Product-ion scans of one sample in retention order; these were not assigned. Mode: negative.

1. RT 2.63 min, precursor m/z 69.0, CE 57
[69.0,999] | [62.2,75] | [53.1,65]

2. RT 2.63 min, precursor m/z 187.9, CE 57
[99.9,999] | [116.9,566] | [115.9,459] | [136.4,207] | [175.6,205] | [54.4,196] | [121.3,190]

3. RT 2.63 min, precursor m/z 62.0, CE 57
[62.0,999] | [54.1,21] | [53.1,21]

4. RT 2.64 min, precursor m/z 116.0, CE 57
[115.9,999] | [99.9,846] | [116.1,64] | [115.9,27] | [93.6,24] | [92.6,18]

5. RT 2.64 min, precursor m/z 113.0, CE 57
[69.0,999] | [113.0,38]

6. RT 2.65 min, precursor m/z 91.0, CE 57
[83.6,999] | [74.6,936]

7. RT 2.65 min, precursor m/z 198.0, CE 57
[62.0,999] | [104.0,823] | [69.0,667] | [113.0,526] | [177.9,239] | [102.0,107] | [149.5,100] | [99.9,100] | [111.5,97] | [135.2,89] | [187.5,86] | [124.0,83] | [67.2,81] | [59.9,78]

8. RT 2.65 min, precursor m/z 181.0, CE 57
[113.0,999] | [92.9,837] | [69.0,761] | [136.9,470] | [87.0,346] | [56.2,207] | [158.8,199] | [88.5,173] | [62.7,164] | [71.0,161] | [56.9,159]

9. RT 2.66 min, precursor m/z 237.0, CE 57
[147.0,999] | [209.0,589] | [191.0,263] | [165.0,187] | [193.0,181] | [87.9,131] | [89.0,123] | [103.9,113] | [116.9,92] | [236.9,77] | [237.1,74] | [90.9,73] | [106.9,62] | [66.2,57] | [80.0,57] | [93.6,55] | [104.9,54] | [52.1,52]

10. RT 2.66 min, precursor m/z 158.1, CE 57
[99.9,999] | [158.1,964] | [116.9,349] | [115.9,317] | [77.0,277] | [128.5,274] | [65.1,271] | [110.6,253] | [69.4,229] | [51.7,211]

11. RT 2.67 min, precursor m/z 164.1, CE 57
[147.0,999] | [164.1,757] | [72.0,288] | [71.1,127] | [108.5,122] | [78.7,119] | [51.6,118]

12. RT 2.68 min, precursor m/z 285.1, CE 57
[90.9,999] | [239.0,731] | [265.6,484] | [59.7,445] | [108.1,431] | [134.7,416] | [228.1,413] | [68.9,410]

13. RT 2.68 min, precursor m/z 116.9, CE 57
[116.9,999] | [99.9,657] | [116.9,27] | [116.9,20] | [100.9,20] | [73.0,15] | [99.9,14]

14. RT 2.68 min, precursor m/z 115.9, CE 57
[115.9,999] | [99.9,822] | [116.1,40] | [115.9,35] | [71.3,29]

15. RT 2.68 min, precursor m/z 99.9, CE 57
[99.9,999] | [75.8,67] | [64.8,65] | [52.3,55] | [61.2,54] | [59.2,54] | [56.7,52] | [57.4,50]

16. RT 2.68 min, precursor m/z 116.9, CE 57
[116.9,999] | [99.9,687] | [116.9,24] | [100.9,20] | [73.0,17] | [116.9,16] | [99.9,14]

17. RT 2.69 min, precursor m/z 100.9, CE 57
[100.9,999] | [100.9,378] | [92.2,215] | [86.4,194] | [69.7,177] | [63.8,167] | [51.7,155]

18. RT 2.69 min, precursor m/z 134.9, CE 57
[134.9,999] | [134.9,241] | [99.9,202] | [117.3,69] | [115.6,66]

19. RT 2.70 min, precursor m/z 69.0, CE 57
[69.0,999] | [55.9,72]

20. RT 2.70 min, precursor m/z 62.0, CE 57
[62.0,999] | [61.7,27] | [57.2,20] | [61.7,19]

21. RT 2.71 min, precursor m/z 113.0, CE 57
[69.0,999] | [113.0,46]

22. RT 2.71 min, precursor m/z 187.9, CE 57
[99.9,999] | [115.9,343] | [116.9,278] | [61.0,129] | [116.3,127] | [87.6,116] | [100.7,113] | [97.0,112]

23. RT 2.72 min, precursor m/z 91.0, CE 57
[90.9,999] | [90.6,970] | [80.3,916] | [66.7,897] | [70.9,844] | [50.9,816] | [82.6,811] | [75.5,765]

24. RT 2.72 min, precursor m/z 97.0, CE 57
[79.0,999] | [97.0,187] | [97.0,94] | [59.5,74] | [56.1,71] | [81.9,68] | [74.0,67] | [54.7,66] | [81.1,65] | [53.9,61]

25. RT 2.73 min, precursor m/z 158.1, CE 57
[158.1,999] | [99.9,875] | [128.3,424] | [113.1,424] | [111.1,395]

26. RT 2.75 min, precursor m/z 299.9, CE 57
[113.0,999] | [187.9,672] | [99.9,609] | [69.0,596] | [206.8,474] | [118.5,454] | [102.4,386] | [141.3,372]

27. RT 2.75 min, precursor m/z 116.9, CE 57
[116.9,999] | [99.9,723] | [100.9,25] | [116.9,19]

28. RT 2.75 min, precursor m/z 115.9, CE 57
[115.9,999] | [99.9,711] | [116.1,75] | [81.2,35] | [69.2,33] | [67.3,29] | [78.1,29] | [82.4,29] | [81.6,28]

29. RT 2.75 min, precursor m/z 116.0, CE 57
[115.9,999] | [99.9,724] | [116.1,128] | [104.9,41] | [116.0,38] | [88.0,35] | [96.8,33] | [74.8,31] | [68.8,31]

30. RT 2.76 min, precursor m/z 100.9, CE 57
[99.9,999] | [100.9,99] | [100.9,41] | [99.9,31]

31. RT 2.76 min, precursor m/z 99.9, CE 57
[99.9,999] | [56.5,90] | [50.3,88] | [90.6,84] | [59.1,79]

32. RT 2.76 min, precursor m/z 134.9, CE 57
[134.9,999] | [134.9,174] | [99.9,160] | [56.7,61]

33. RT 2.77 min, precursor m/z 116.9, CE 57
[116.9,999] | [99.9,714] | [100.9,27] | [116.9,21]

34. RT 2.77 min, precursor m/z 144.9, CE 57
[115.9,999] | [99.9,190] | [59.7,109] | [68.6,98] | [54.7,91] | [59.8,84]

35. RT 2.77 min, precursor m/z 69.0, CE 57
[69.0,999]

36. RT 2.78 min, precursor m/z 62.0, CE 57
[62.0,999] | [58.5,18]

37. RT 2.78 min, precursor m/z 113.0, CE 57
[69.0,999] | [113.0,43]

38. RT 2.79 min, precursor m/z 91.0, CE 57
[83.5,999] | [84.6,975] | [54.2,937] | [51.8,919] | [55.6,888] | [65.0,879] | [68.6,865] | [61.3,850] | [71.0,837] | [83.6,829] | [52.0,828] | [59.6,818] | [53.1,811] | [72.2,800] | [53.2,799] | [63.4,798] | [62.9,792] | [70.4,787] | [59.3,780] | [59.6,779] | [80.5,773] | [67.9,759]

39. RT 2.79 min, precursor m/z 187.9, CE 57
[99.9,999] | [115.9,390] | [116.9,317] | [65.2,105] | [169.3,104] | [125.8,99] | [57.8,95] | [151.1,94] | [150.3,87] | [69.8,85] | [67.1,79]

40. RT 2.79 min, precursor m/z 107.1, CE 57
[75.0,999] | [73.0,535] | [107.1,467] | [50.1,32] | [74.1,31] | [52.8,30] | [52.7,29]

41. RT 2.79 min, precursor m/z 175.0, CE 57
[107.1,999] | [73.0,160] | [75.0,160] | [147.0,37] | [116.9,36] | [99.9,33] | [84.6,23]

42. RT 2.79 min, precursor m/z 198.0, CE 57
[62.0,999] | [104.0,856] | [113.0,505] | [69.0,486] | [177.9,106] | [102.0,96] | [53.3,70] | [117.5,64]

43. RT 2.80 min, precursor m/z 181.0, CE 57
[69.0,999] | [113.0,812] | [123.8,639] | [92.2,607]

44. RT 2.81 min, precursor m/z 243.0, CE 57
[107.1,999] | [113.0,708] | [69.0,694] | [147.0,351] | [191.0,282] | [152.9,240] | [149.0,230] | [201.1,203] | [158.2,198] | [102.8,190] | [103.5,185] | [62.9,179]

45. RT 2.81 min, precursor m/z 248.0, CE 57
[220.0,999] | [99.9,268] | [248.0,214] | [117.9,138] | [204.0,106] | [70.5,98] | [90.3,94] | [134.5,94] | [60.7,94] | [69.2,92] | [243.8,92] | [62.2,91] | [58.9,88] | [202.0,88] | [50.9,85] | [58.5,76] | [78.3,76]

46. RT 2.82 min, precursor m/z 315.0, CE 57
[269.0,999] | [108.1,650] | [60.0,521] | [53.4,503]

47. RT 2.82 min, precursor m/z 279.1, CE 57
[149.1,999] | [171.0,461] | [105.1,304] | [279.1,127] | [130.0,104] | [131.1,96] | [176.6,83] | [54.9,78] | [72.4,73] | [194.7,70] | [62.2,67]

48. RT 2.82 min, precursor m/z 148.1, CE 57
[104.1,999] | [129.0,398] | [130.0,290] | [118.9,241] | [111.1,240] | [145.3,239] | [70.0,230] | [116.1,224] | [101.4,216] | [64.9,213] | [113.8,213] | [141.6,209] | [109.2,195] | [56.2,189] | [109.0,188]

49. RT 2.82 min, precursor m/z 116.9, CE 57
[116.9,999] | [99.9,682] | [116.9,21] | [117.0,18] | [99.9,17]

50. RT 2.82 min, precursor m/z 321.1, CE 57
[149.1,999] | [171.0,390] | [105.1,332] | [131.1,195] | [321.1,143] | [130.0,111] | [61.0,110] | [57.7,102] | [61.5,97] | [96.1,96]

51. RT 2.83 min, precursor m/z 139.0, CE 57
[95.0,999] | [117.8,453] | [53.2,429] | [56.8,413] | [62.3,387] | [112.7,384] | [62.1,361]

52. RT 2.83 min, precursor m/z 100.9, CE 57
[100.9,999] | [100.9,373] | [97.5,218] | [84.4,210] | [85.1,194]

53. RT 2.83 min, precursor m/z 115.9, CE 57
[115.9,999] | [99.9,644] | [116.1,121] | [94.9,40] | [108.5,36]

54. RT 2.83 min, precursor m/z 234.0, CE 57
[149.1,999] | [62.0,698] | [231.1,249] | [159.0,248] | [82.7,247] | [205.1,237] | [177.5,231] | [152.9,228] | [86.0,220]

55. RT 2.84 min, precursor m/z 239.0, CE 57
[171.0,999] | [239.0,209] | [220.9,163] | [238.9,137] | [61.6,103] | [239.0,101] | [114.3,97] | [74.3,94] | [72.3,93] | [226.3,93] | [96.5,92] | [56.6,80]

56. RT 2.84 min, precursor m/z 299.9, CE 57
[113.0,999] | [69.0,997] | [231.9,540] | [150.0,473] | [63.0,449] | [138.7,433] | [63.0,423] | [109.9,413]

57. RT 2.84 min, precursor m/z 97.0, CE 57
[79.0,999] | [97.0,109] | [97.0,98] | [51.7,43] | [84.1,41] | [80.0,41] | [73.0,37] | [61.9,36]

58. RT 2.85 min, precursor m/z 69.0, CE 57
[69.0,999] | [66.3,59] | [60.7,53]

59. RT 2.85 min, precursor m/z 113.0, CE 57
[69.0,999] | [113.0,38]

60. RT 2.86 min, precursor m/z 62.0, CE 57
[62.0,999]

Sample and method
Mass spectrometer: Thermo Q Exactive HF hybrid Orbitrap
Study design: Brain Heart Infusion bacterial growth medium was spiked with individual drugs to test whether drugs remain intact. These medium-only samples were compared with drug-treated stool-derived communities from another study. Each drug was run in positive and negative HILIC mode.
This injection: run type: blank
Title: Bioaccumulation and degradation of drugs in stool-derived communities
